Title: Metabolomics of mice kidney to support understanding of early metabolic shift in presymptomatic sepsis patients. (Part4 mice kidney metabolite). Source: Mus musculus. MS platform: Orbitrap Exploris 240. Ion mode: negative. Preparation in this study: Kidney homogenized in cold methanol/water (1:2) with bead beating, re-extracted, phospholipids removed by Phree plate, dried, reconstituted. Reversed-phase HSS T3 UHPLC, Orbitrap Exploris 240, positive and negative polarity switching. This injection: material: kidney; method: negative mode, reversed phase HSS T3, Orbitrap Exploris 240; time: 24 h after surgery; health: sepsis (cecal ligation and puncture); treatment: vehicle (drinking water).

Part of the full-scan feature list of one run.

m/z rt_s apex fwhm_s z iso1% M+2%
373.045 462 1.2e5 4 1 20 -
211.088 462 1.2e5 3 - - -
415.234 463 8.4e4 3 - - -
199.134 464 2.5e5 3 - - -
387.099 464 1.4e5 3 - - -
173.118 464 1.3e5 3 - - -
371.104 464 1.2e5 3 - - -
298.047 464 2.2e5 3 - - -
299.044 464 1.5e5 3 - - -
281.027 464 1.4e5 3 - - -
223.028 464 1.1e5 3 - - -
315.058 464 1.1e5 3 - - -
227.129 464 8.3e4 3 - - -
426.968 466 1.1e5 3 - - -
421.227 466 8.9e4 31 - - -
101.934 466 4.8e5 30 - - -
253.145 467 1.6e5 3 - - -
459.980 468 1.4e5 3 - - -
193.087 468 1.1e5 3 - - -
396.960 469 3.6e5 3 - - -
381.987 469 2.7e5 3 - - -
321.982 469 1.7e5 3 - - -
363.925 469 1.3e5 3 - - -
451.969 469 1.1e5 3 - - -
371.958 469 1.0e5 3 - - -
173.118 469 9.3e4 3 - - -
239.060 469 8.5e4 3 - - -
447.134 471 7.8e4 3 - - -
115.921 472 3.1e5 33 - - -
229.144 472 1.5e5 3 - - -
462.877 472 9.4e4 86 - - -
542.822 472 8.1e4 77 - - -
420.250 474 1.9e5 3 - - -
315.181 474 1.3e5 3 - - -
488.238 475 3.9e5 3 1 23 -
396.891 477 1.0e5 79 - - -
258.916 477 3.0e5 85 - - -
438.099 478 2.2e5 3 - - -
428.070 478 2.1e5 3 - - -
407.169 478 1.5e5 3 - - -
